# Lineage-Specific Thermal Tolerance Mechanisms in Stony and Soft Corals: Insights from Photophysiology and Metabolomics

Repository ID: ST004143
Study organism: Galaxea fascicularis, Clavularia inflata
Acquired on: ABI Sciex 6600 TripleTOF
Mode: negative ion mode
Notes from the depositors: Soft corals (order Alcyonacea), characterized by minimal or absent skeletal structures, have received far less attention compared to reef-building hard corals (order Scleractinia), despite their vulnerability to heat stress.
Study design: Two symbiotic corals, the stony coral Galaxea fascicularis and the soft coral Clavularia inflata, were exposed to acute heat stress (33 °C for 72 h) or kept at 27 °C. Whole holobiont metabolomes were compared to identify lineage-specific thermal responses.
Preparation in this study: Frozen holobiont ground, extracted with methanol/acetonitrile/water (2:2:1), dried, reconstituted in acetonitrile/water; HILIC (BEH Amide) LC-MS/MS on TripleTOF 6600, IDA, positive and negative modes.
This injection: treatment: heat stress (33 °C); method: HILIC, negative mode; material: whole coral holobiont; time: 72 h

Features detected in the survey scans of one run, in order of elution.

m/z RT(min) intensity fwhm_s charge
817.563 0.70 4.2e3 3 -
711.456 0.70 3.6e3 3 -
795.560 0.70 3.3e3 6 -
738.483 0.70 3.2e3 4 -
713.466 0.70 3.0e3 3 -
699.350 0.70 2.2e3 6 -
588.425 0.71 1.9e4 3 -
590.439 0.71 1.5e4 3 -
712.531 0.71 1.3e4 5 1
565.237 0.71 1.0e4 3 -
801.537 0.71 8.5e3 6 -
549.264 0.71 7.2e3 7 -
714.540 0.71 5.1e3 5 -
220.877 0.71 3.5e3 3 -
460.280 0.72 2.1e4 4 1
812.569 0.72 1.6e4 7 -
226.017 0.72 1.3e4 5 -
182.027 0.72 1.2e4 5 1
289.085 0.72 6.7e3 5 -
811.561 0.72 6.4e3 5 -
185.045 0.72 6.1e3 8 -
166.050 0.72 5.6e3 8 -
489.305 0.72 4.9e3 5 -
269.210 0.72 3.2e3 3 -
126.904 0.72 3.2e3 5 -
786.517 0.72 2.6e3 3 -
554.311 0.72 2.5e3 6 -
653.461 0.73 1.9e4 4 1
467.385 0.73 1.6e4 5 1
450.285 0.73 1.1e4 3 -
242.065 0.73 9.2e3 3 -
297.136 0.73 8.5e3 4 -
686.496 0.73 7.1e3 3 -
464.309 0.73 6.2e3 7 -
523.256 0.73 5.8e3 8 -
458.264 0.73 5.7e3 3 -
867.555 0.73 5.0e3 6 -
95.952 0.73 4.7e3 3 -
196.060 0.73 4.6e3 8 -
381.270 0.73 2.9e3 3 -
884.508 0.73 2.8e3 5 -
278.103 0.73 2.8e3 4 -
784.555 0.73 2.8e3 4 -
537.300 0.73 2.7e3 5 -
527.290 0.73 2.2e3 4 -
249.757 0.73 2.2e3 3 -
71.014 0.73 2.1e3 5 -
277.108 0.73 1.9e3 8 -
197.020 0.73 1.9e3 5 -
835.518 0.73 1.7e3 6 -
621.264 0.73 1.6e3 6 -
161.045 0.74 2.4e4 6 1
644.451 0.74 1.7e4 3 1
157.123 0.74 1.2e4 8 -
607.420 0.74 1.0e4 3 -
97.029 0.74 8.1e3 9 -
439.355 0.74 8.1e3 5 1
418.041 0.74 6.9e3 4 -
348.117 0.74 6.7e3 3 -
113.024 0.74 6.6e3 8 -
383.291 0.74 6.3e3 4 -
283.165 0.74 4.5e3 5 -
411.320 0.74 3.7e3 3 -
144.039 0.74 3.5e3 8 -
349.087 0.74 3.3e3 7 -
339.196 0.74 2.9e3 5 -
621.440 0.74 2.8e3 4 -
185.153 0.74 2.3e3 6 -
256.079 0.74 2.3e3 4 -
148.040 0.74 2.1e3 8 -
407.291 0.75 9.1e3 5 -
688.510 0.75 6.7e3 3 -
313.143 0.75 5.9e3 5 -
171.138 0.75 5.7e3 9 -
267.144 0.75 4.2e3 8 -
367.355 0.75 4.1e3 4 -
222.990 0.75 4.0e3 10 -
215.032 0.75 3.7e3 5 -
143.107 0.75 3.7e3 8 -
359.293 0.75 3.6e3 3 -
274.037 0.75 3.3e3 7 -
180.031 0.75 2.7e3 7 -
445.363 0.75 2.4e3 3 -
170.045 0.75 2.2e3 5 -
141.018 0.75 2.0e3 5 -
165.018 0.75 1.9e3 6 -
137.024 0.75 1.6e3 5 -
277.145 0.75 1.6e3 4 -
422.254 0.77 2.3e4 3 -
476.273 0.77 2.2e4 5 1
524.273 0.77 2.0e4 5 1
630.434 0.77 1.3e4 3 1
114.935 0.77 1.2e4 10 -
228.032 0.77 1.1e4 5 1
99.925 0.77 9.9e3 8 -
339.324 0.77 9.8e3 3 -
337.308 0.77 9.1e3 3 -
330.215 0.77 8.9e3 4 -
266.150 0.77 8.9e3 10 -
192.029 0.77 6.9e3 8 -
357.277 0.77 6.5e3 3 -
194.044 0.77 6.1e3 10 -
121.029 0.77 5.9e3 5 -
178.050 0.77 5.8e3 6 -
138.019 0.77 5.6e3 8 -
241.001 0.77 5.5e3 5 -
241.080 0.77 5.1e3 3 -
125.024 0.77 4.9e3 9 -
239.058 0.77 4.7e3 6 -
175.007 0.77 4.4e3 5 -
220.145 0.77 4.3e3 7 -
211.060 0.77 4.2e3 10 -
125.928 0.77 4.2e3 8 -
416.240 0.77 4.1e3 4 -
119.976 0.77 4.0e3 6 -
261.006 0.77 3.9e3 8 -
117.928 0.77 3.9e3 7 -
262.988 0.77 3.7e3 10 -
152.035 0.77 3.6e3 9 -
181.050 0.77 3.5e3 10 -
205.016 0.77 3.4e3 4 -
291.161 0.77 3.4e3 4 -
224.031 0.77 3.2e3 8 -
314.148 0.77 3.0e3 4 -
817.532 0.77 2.8e3 5 -
183.004 0.77 2.8e3 5 -
220.060 0.77 2.7e3 6 -
1070.806 0.77 2.7e3 4 -
406.124 0.77 2.6e3 6 -
305.817 0.77 2.6e3 5 -
100.932 0.77 2.6e3 6 -
141.923 0.77 2.3e3 9 -
79.957 0.77 1.9e3 4 -
63.993 0.77 1.6e3 4 -
304.058 0.78 2.6e4 4 -
604.420 0.78 2.0e4 3 -
317.246 0.78 1.6e4 3 1
371.187 0.78 1.3e4 3 -
355.262 0.78 9.1e3 3 -
343.156 0.78 8.0e3 10 -
223.041 0.78 7.1e3 3 -
349.271 0.78 6.5e3 3 -
385.233 0.78 6.5e3 3 -
483.289 0.78 5.0e3 3 -
195.029 0.78 4.9e3 6 -
465.288 0.78 4.8e3 4 -
306.055 0.78 4.6e3 6 -
325.310 0.78 4.6e3 3 -
280.996 0.78 3.9e3 5 -
257.065 0.78 3.3e3 8 -
325.181 0.78 1.8e3 4 -
302.273 0.79 2.4e4 3 -
297.277 0.79 6.9e3 3 -
474.257 0.79 4.4e3 5 -
426.229 0.79 3.2e3 3 -
295.262 0.80 1.9e4 3 1
293.246 0.80 1.4e4 4 -
280.358 0.80 6.0e3 2 -
374.231 0.80 3.8e3 3 -
376.244 0.80 3.4e3 3 -
267.230 0.81 2.3e4 2 -
278.350 0.81 1.4e4 2 -
357.171 0.81 1.3e4 6 1
300.263 0.81 7.3e3 2 -
282.367 0.81 7.3e3 2 -
402.227 0.81 2.4e3 4 -
269.246 0.82 2.2e4 2 -
392.143 0.82 2.1e4 6 1
265.215 0.82 1.9e4 2 -
254.426 0.82 1.7e4 2 -
350.002 0.82 1.6e4 2 -
348.006 0.82 1.5e4 3 -
333.991 0.82 9.0e3 2 -
252.418 0.82 8.9e3 3 -
269.211 0.82 6.6e3 2 -
239.051 0.82 3.2e3 6 -
169.848 0.82 2.7e3 15 -
330.105 0.82 2.7e3 2 -
701.241 0.82 2.5e3 5 -
239.200 0.83 1.4e4 3 -
353.246 0.83 1.0e4 2 -
462.293 0.83 8.7e3 4 -
418.257 0.83 8.1e3 6 -
876.532 0.83 7.0e3 2 -
594.216 0.83 6.4e3 4 -
240.051 0.83 4.0e3 11 -
250.069 0.83 3.3e3 4 -
81.345 0.83 3.1e3 11 -
222.763 0.83 2.7e3 11 -
303.098 0.83 2.2e3 6 -
301.886 0.83 2.1e3 9 -
621.193 0.83 1.8e3 3 -
223.030 0.83 1.7e3 6 -
449.137 0.83 1.7e3 2 -
344.156 0.83 1.6e3 4 -
392.242 0.84 4.7e3 6 -
884.485 0.84 2.9e3 5 -
870.498 0.84 2.8e3 9 -
392.816 0.84 2.3e3 12 -
313.103 0.84 2.1e3 2 -
224.761 0.84 1.9e3 4 -
185.012 0.84 1.8e3 13 -
855.439 0.85 1.9e4 2 -
803.418 0.85 1.9e4 3 -
833.465 0.85 1.6e4 3 1
805.434 0.85 1.2e4 3 -
793.490 0.85 9.8e3 3 -
291.133 0.85 9.4e3 2 -
749.518 0.85 5.7e3 2 -
809.456 0.86 1.1e4 3 -
338.003 0.86 1.1e4 4 -
336.004 0.86 1.1e4 3 -
801.407 0.86 1.0e4 4 1
446.176 0.86 9.6e3 2 -
872.503 0.86 9.2e3 12 1
273.184 0.86 7.7e3 3 -
781.431 0.86 7.2e3 2 -
456.073 0.86 6.8e3 7 -
616.453 0.86 4.1e3 3 -
878.522 0.86 3.9e3 4 -
399.133 0.86 2.1e3 5 -
306.687 0.86 1.7e3 4 -
390.819 0.86 1.5e3 4 -
876.526 0.87 2.3e4 10 -
293.210 0.87 2.1e4 3 1
820.471 0.87 4.8e3 3 -
808.468 0.87 4.3e3 5 -
79.361 0.87 3.8e3 12 -
860.474 0.87 3.8e3 15 1
183.101 0.87 3.7e3 7 -
465.133 0.87 3.6e3 4 -
376.213 0.87 3.2e3 14 -
241.765 0.87 3.2e3 9 -
366.190 0.87 2.5e3 3 -
182.823 0.88 1.5e4 14 -
240.749 0.88 9.1e3 11 -
458.070 0.88 7.8e3 5 -
602.439 0.88 6.8e3 4 -
595.225 0.88 5.9e3 4 -
81.365 0.88 5.0e3 12 -
162.839 0.88 4.4e3 4 -
378.230 0.88 3.9e3 6 -
863.521 0.88 3.5e3 4 -
236.753 0.88 2.8e3 8 -
889.508 0.88 2.8e3 4 -
142.916 0.88 2.1e3 14 -
81.173 0.88 2.0e3 11 -
597.240 0.88 1.9e3 12 -
408.802 0.89 2.2e4 8 -
441.144 0.89 1.2e4 5 -
439.145 0.89 1.0e4 4 -
875.522 0.89 1.0e4 14 -
406.806 0.89 9.1e3 9 -
410.802 0.89 8.4e3 8 -
160.842 0.89 8.3e3 9 -
238.752 0.89 7.9e3 11 -
293.174 0.89 7.5e3 3 -
571.236 0.89 6.7e3 7 -
184.821 0.89 6.5e3 13 -
78.675 0.89 4.5e3 14 -
276.817 0.89 4.4e3 4 -
177.867 0.89 4.2e3 4 -
158.843 0.89 3.9e3 6 -
778.547 0.89 2.2e3 7 -
179.865 0.89 1.9e3 4 -
596.242 0.89 1.5e3 4 -
397.291 0.90 2.2e4 4 1
408.804 0.90 1.9e4 9 -
877.532 0.90 8.7e3 14 -
381.261 0.90 7.7e3 5 -
411.976 0.90 6.5e3 2 -
243.764 0.90 6.3e3 10 -
375.224 0.90 4.6e3 3 -
274.819 0.90 4.3e3 4 -
449.263 0.90 4.3e3 4 -
878.480 0.90 2.9e3 7 -
427.179 0.90 2.8e3 2 -
242.747 0.90 2.0e3 11 -
303.884 0.90 1.9e3 12 -
224.760 0.90 1.6e3 7 -
492.062 0.91 8.1e3 4 -
457.152 0.91 6.4e3 5 -
461.172 0.91 3.8e3 6 -
887.482 0.91 2.4e3 6 -
477.216 0.91 2.4e3 2 -
491.159 0.92 2.3e4 4 1
273.220 0.92 2.3e4 4 1
573.234 0.92 4.9e3 3 -
371.193 0.92 4.6e3 3 -
163.148 0.92 3.3e3 3 -
862.469 0.92 2.5e3 5 -
284.958 0.92 2.2e3 6 -
188.118 0.92 1.6e3 6 -
413.127 0.93 1.4e4 4 1
411.235 0.93 1.1e4 4 1
834.439 0.93 3.6e3 5 -
818.469 0.93 3.2e3 5 -
565.205 0.93 1.9e3 4 -
844.477 0.94 2.5e4 11 1
874.518 0.94 2.3e4 13 -
178.843 0.94 2.2e4 14 -
271.205 0.94 1.8e4 3 1
393.127 0.94 1.2e4 4 -
265.178 0.94 7.9e3 7 -
418.181 0.94 7.2e3 11 -
569.214 0.94 6.6e3 11 1
567.205 0.94 5.4e3 12 -
840.484 0.94 4.0e3 4 -
247.134 0.94 3.6e3 7 -
780.575 0.94 3.5e3 6 -
1014.465 0.94 2.8e3 12 -
625.205 0.94 2.8e3 4 -
623.185 0.94 2.5e3 6 -
434.255 0.94 2.4e3 5 -
823.501 0.94 2.4e3 7 -
602.290 0.94 2.0e3 4 -
721.491 0.94 1.8e3 4 -
299.256 0.95 5.7e3 4 -
80.666 0.95 5.3e3 13 -
885.476 0.95 4.5e3 4 -
804.430 0.95 4.4e3 5 -
595.233 0.95 4.0e3 6 -
889.496 0.95 3.1e3 6 -
994.594 0.95 2.9e3 4 -
887.472 0.95 2.6e3 6 -
230.024 0.95 2.1e3 4 -
444.182 0.95 2.0e3 3 -
308.683 0.95 1.9e3 7 -
140.918 0.95 1.7e3 9 -
467.177 0.95 1.4e3 5 -
81.416 0.95 1.4e3 9 -
419.250 0.96 9.1e3 6 -
328.929 0.96 7.2e3 9 -
477.161 0.96 7.1e3 4 -
371.240 0.96 6.9e3 3 -
433.135 0.96 6.9e3 5 -
851.510 0.96 5.1e3 10 -
838.475 0.96 4.1e3 6 -
263.164 0.96 3.7e3 6 -
1040.480 0.96 3.0e3 8 -
861.469 0.96 2.0e3 3 -
268.986 0.96 1.7e3 7 -
181.086 0.96 1.6e3 4 -
687.194 0.97 1.7e4 3 1
431.130 0.97 1.5e4 5 -
685.195 0.97 1.4e4 4 -
477.044 0.97 1.2e4 6 1
230.997 0.97 7.4e3 14 -
1013.462 0.97 6.6e3 11 -
243.174 0.97 2.7e3 4 -
463.199 0.97 1.8e3 4 -
465.191 0.97 1.7e3 6 -
391.220 0.98 1.5e4 11 1
441.152 0.98 7.5e3 4 1
822.486 0.98 7.4e3 6 -
888.509 0.98 6.4e3 4 -
886.477 0.98 5.3e3 12 1
399.150 0.98 5.1e3 4 -
824.504 0.98 4.7e3 11 -
401.148 0.98 4.0e3 4 -
479.108 0.98 2.5e3 3 -
859.611 0.98 1.8e3 4 -
518.196 0.98 1.6e3 4 -
429.122 0.99 8.2e3 5 -
1039.472 0.99 7.0e3 10 1
888.492 0.99 4.3e3 9 -
523.132 0.99 3.3e3 4 -
880.502 0.99 3.1e3 7 -
862.480 0.99 2.4e3 4 -
573.242 0.99 2.4e3 4 -
410.231 0.99 2.3e3 4 -
578.279 0.99 2.1e3 5 -
179.843 0.99 1.7e3 12 -
155.070 1.00 1.5e4 7 -
257.226 1.00 9.3e3 4 -
475.152 1.00 8.0e3 3 1
330.926 1.00 7.8e3 9 -
1037.470 1.00 7.6e3 12 -
408.240 1.00 7.0e3 10 -
473.150 1.00 5.8e3 6 -
1015.477 1.00 3.6e3 2 -
495.100 1.00 2.9e3 6 -
367.018 1.00 2.1e3 14 -
267.980 1.01 2.6e4 12 -
258.980 1.01 2.6e4 9 -
479.198 1.01 1.8e4 5 -
415.143 1.01 1.3e4 4 -
481.195 1.01 1.2e4 5 -
878.545 1.01 5.5e3 9 -
836.467 1.01 4.6e3 12 -
490.167 1.01 3.7e3 4 -
379.112 1.01 2.6e3 6 -
364.110 1.01 2.1e3 4 -
876.533 1.02 1.5e4 4 -
393.225 1.02 1.2e4 5 -
890.559 1.02 1.1e4 6 1
878.532 1.02 9.2e3 6 1
1011.461 1.02 4.5e3 6 1
521.119 1.02 3.7e3 6 -
835.458 1.02 3.5e3 12 -
